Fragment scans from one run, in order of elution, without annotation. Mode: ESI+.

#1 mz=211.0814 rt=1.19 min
'98.056' '7', '126.068' '6', '129.102' '8', '150.057' '6', '154.053' '6', '167.056' '8', '173.107' '6', '182.080' '6', '196.059' '8', '211.083' '100'

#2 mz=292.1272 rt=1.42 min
'86.094' '31', '130.063' '35', '136.074' '74', '188.072' '55', '205.096' '100', '246.126' '22', '249.154' '15', '274.105' '22', '278.140' '27', '292.124' '54'

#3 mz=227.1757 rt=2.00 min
'84.046' '14', '88.026' '10', '116.004' '8', '148.111' '11', '167.080' '11', '184.970' '9', '186.957' '11', '191.109' '11', '198.055' '16', '227.177' '100'

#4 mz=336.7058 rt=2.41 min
'86.100' '32', '120.079' '15', '143.116' '75', '159.094' '32', '162.091' '17', '166.087' '29', '171.113' '100', '192.067' '15', '208.093' '18', '319.114' '19'

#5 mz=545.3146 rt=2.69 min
'87.046' '36', '89.058' '100', '131.067' '30', '133.085' '87', '136.075' '30', '199.090' '27', '215.137' '35', '243.120' '30', '542.276' '29', '543.266' '31'

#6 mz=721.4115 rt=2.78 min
'87.043' '22', '89.058' '69', '133.085' '100', '134.089' '16', '137.058' '12', '177.110' '30', '718.315' '11', '718.385' '39', '718.884' '53', '719.383' '16'

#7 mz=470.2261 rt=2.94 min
'180.102' '11', '183.090' '5', '213.103' '14', '213.137' '7', '285.127' '7', '317.148' '11', '327.131' '5', '345.143' '100', '346.149' '16', '470.223' '6'

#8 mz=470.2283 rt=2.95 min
'162.091' '9', '213.111' '11', '239.126' '9', '257.090' '11', '287.141' '12', '345.143' '100', '346.149' '18', '347.157' '11', '468.219' '9', '470.228' '20'

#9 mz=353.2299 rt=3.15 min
'83.047' '8', '105.031' '11', '119.082' '8', '126.054' '8', '128.042' '8', '159.072' '8', '215.109' '8', '224.084' '9', '351.084' '8', '353.228' '100'

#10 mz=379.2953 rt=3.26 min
'129.066' '8', '133.102' '9', '199.115' '10', '273.188' '8', '344.254' '10', '345.259' '13', '361.287' '100', '362.285' '39', '365.315' '19', '379.298' '75'

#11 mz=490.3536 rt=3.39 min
'82.074' '18', '145.101' '19', '163.129' '24', '255.214' '19', '256.216' '21', '273.227' '24', '412.326' '31', '430.335' '44', '431.334' '24', '490.355' '100'

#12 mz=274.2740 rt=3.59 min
'85.064' '11', '95.086' '7', '106.086' '8', '151.002' '8', '188.078' '11', '189.016' '9', '201.133' '8', '211.107' '9', '227.125' '10', '274.275' '100'

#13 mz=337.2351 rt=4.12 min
'81.032' '11', '95.080' '9', '101.058' '9', '149.094' '12', '200.873' '7', '252.984' '7', '295.871' '7', '308.111' '11', '315.129' '10', '337.233' '100'

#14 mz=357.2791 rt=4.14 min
'109.102' '23', '133.098' '22', '135.117' '16', '159.119' '23', '161.131' '23', '193.125' '19', '215.175' '17', '221.153' '17', '235.165' '17', '357.281' '100'

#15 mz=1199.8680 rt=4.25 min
'413.266' '14', '414.270' '4', '415.282' '100', '416.285' '24', '417.286' '3', '433.292' '15', '434.296' '5', '807.574' '27', '808.578' '12', '809.580' '3'

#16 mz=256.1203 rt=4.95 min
'164.055' '16', '169.075' '14', '181.067' '16', '187.081' '13', '189.091' '14', '196.095' '29', '215.110' '35', '217.095' '15', '218.070' '16', '226.109' '100'

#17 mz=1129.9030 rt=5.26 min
'135.116' '4', '149.133' '7', '163.148' '5', '249.186' '6', '323.274' '6', '341.284' '11', '359.295' '100', '360.300' '23', '361.302' '4', '753.605' '6'

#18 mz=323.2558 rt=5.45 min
'97.989' '14', '107.088' '15', '125.096' '24', '135.120' '15', '139.110' '21', '153.125' '21', '227.204' '15', '265.248' '23', '266.247' '17', '323.253' '100'

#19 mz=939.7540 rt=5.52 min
'321.212' '23', '339.221' '99', '340.226' '14', '345.231' '11', '357.230' '100', '358.241' '14', '375.241' '41', '376.246' '14', '639.484' '98', '640.487' '43'

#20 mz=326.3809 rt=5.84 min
'121.102' '3', '125.117' '5', '133.097' '10', '165.126' '3', '178.047' '4', '186.219' '12', '201.118' '4', '279.978' '3', '297.990' '4', '326.380' '100'

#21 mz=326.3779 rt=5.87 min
'128.065' '3', '186.214' '10', '187.222' '3', '213.181' '2', '285.277' '3', '292.195' '5', '296.162' '3', '326.379' '100'

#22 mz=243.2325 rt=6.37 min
'75.043' '5', '85.101' '9', '89.055' '6', '103.075' '9', '111.081' '5', '171.138' '6', '187.168' '6', '223.208' '5', '224.205' '5', '243.233' '100'

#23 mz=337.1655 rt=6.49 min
'131.000' '44', '143.000' '32', '155.001' '39', '164.998' '33', '174.984' '28', '185.028' '26', '189.006' '76', '211.031' '23', '335.164' '51', '337.167' '100'

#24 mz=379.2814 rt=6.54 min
'95.084' '6', '185.015' '5', '219.067' '5', '284.146' '4', '295.134' '5', '337.199' '11', '340.173' '5', '342.106' '5', '355.300' '5', '379.281' '100'

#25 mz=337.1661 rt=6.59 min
'140.979' '20', '143.004' '19', '174.994' '16', '189.007' '22', '213.045' '15', '217.039' '18', '267.086' '28', '269.084' '27', '335.148' '24', '337.166' '100'

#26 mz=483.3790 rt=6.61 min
'88.026' '6', '125.095' '5', '180.086' '7', '194.128' '5', '227.096' '5', '256.088' '6', '385.231' '5', '481.280' '6', '481.370' '17', '483.379' '100'

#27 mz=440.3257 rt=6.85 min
'97.099' '5', '109.100' '4', '123.037' '4', '132.961' '4', '158.034' '4', '165.089' '6', '189.000' '4', '195.059' '3', '197.073' '3', '440.323' '100'

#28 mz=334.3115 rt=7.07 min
'81.065' '4', '86.060' '4', '107.049' '5', '109.098' '5', '138.130' '4', '154.122' '5', '218.864' '4', '289.217' '7', '290.117' '5', '334.314' '100'

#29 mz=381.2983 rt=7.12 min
'130.996' '25', '138.053' '15', '144.975' '12', '189.006' '18', '227.054' '14', '295.127' '12', '339.182' '26', '357.191' '17', '358.192' '12', '381.302' '100'

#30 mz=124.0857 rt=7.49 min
'83.058' '11', '124.085' '100'

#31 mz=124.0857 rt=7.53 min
'97.007' '3', '124.086' '100'

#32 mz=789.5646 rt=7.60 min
'262.254' '3', '355.177' '2', '357.276' '3', '397.218' '4', '397.271' '13', '398.273' '6', '415.281' '34', '433.292' '6', '761.362' '3', '789.569' '100'

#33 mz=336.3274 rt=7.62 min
'95.081' '6', '98.059' '9', '109.067' '6', '154.123' '9', '191.161' '7', '193.196' '7', '252.233' '8', '279.117' '6', '280.265' '8', '336.328' '100'

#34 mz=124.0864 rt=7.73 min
'106.017' '9', '124.086' '100'

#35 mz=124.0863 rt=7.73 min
'123.072' '11', '123.091' '15', '123.966' '6', '124.036' '4', '124.087' '100'

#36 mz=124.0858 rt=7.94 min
'84.054' '3', '109.063' '3', '124.085' '100'

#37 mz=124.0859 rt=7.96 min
'83.059' '9', '124.085' '100'

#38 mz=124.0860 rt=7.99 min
'106.012' '6', '124.086' '100'

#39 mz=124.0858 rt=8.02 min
'84.045' '4', '124.086' '100'

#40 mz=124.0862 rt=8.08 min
'84.044' '6', '124.087' '100'

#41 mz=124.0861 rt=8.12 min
'96.064' '4', '124.087' '100'

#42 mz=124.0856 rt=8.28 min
'107.058' '6', '124.086' '100'

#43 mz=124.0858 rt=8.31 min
'83.058' '3', '84.059' '3', '107.061' '4', '124.086' '100'

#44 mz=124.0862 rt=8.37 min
'83.003' '4', '84.061' '3', '124.085' '100'

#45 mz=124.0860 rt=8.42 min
'83.059' '11', '124.086' '100'

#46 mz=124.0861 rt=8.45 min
'123.090' '8', '123.964' '4', '124.037' '12', '124.086' '100'

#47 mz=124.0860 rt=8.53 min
'84.063' '2', '124.085' '100'

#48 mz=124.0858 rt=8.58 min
'84.044' '7', '107.061' '4', '115.942' '5', '124.087' '100'

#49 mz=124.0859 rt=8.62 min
'83.059' '8', '124.086' '100'

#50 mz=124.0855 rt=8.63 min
'107.059' '5', '124.087' '100'

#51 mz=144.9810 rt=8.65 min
'121.965' '100', '122.966' '3', '123.967' '30'

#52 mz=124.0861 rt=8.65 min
'123.092' '11', '124.035' '11', '124.087' '100'

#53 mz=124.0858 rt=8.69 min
'83.058' '1', '97.064' '2', '107.010' '1', '115.961' '2', '124.085' '100'

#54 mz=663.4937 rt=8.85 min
'128.034' '2', '334.241' '2', '421.265' '6', '422.275' '4', '576.458' '4', '577.467' '1', '601.498' '2', '645.463' '1', '660.528' '1', '663.494' '100'

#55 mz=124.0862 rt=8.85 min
'123.091' '11', '124.036' '5', '124.086' '100'

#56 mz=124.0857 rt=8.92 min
'82.065' '3', '83.058' '7', '107.058' '4', '115.963' '3', '124.086' '100'

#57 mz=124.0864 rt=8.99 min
'123.090' '12', '124.036' '4', '124.086' '100'

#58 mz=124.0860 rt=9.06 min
'83.061' '5', '124.087' '100'

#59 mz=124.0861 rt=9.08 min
'123.048' '2', '123.091' '15', '123.990' '3', '124.036' '14', '124.086' '100'

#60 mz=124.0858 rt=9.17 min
'82.058' '5', '84.043' '12', '106.062' '8', '107.060' '5', '124.085' '100'

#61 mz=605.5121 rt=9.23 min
'137.023' '2', '237.185' '2', '297.199' '2', '321.236' '3', '323.256' '5', '602.536' '2', '603.378' '3', '603.420' '3', '603.492' '10', '605.509' '100'

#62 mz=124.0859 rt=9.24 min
'124.085' '100'

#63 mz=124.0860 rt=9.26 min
'83.060' '5', '124.084' '100'

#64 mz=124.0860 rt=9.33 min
'84.045' '3', '94.062' '3', '107.058' '6', '124.085' '100'

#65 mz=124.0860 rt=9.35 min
'108.055' '3', '124.085' '100'

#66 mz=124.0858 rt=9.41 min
'84.062' '4', '107.060' '3', '110.110' '3', '124.085' '100'

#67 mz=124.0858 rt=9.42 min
'83.058' '16', '106.063' '3', '124.086' '100'

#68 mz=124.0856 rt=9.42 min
'83.058' '8', '84.043' '4', '124.086' '100'

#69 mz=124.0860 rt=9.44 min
'123.088' '14', '123.963' '12', '124.037' '8', '124.087' '100'

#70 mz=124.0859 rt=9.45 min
'84.045' '5', '124.085' '100'

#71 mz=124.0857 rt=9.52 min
'83.060' '8', '124.086' '100'

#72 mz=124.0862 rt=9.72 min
'123.088' '8', '124.033' '12', '124.086' '100'

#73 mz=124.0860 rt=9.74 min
'123.091' '12', '123.947' '5', '124.087' '100'

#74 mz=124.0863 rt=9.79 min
'83.069' '5', '124.087' '100'

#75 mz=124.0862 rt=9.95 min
'83.060' '7', '124.086' '100'

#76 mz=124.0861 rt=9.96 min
'107.060' '3', '124.087' '100'

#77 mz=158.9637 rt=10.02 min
'87.094' '11', '90.973' '100', '100.074' '6', '108.952' '12', '116.970' '12', '135.960' '8', '144.057' '6'

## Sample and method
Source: Homo sapiens
MS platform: maXis
Clinical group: healthy
Material: feces
Method: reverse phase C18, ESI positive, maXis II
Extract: methanol-water (1:1)
Data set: twin study
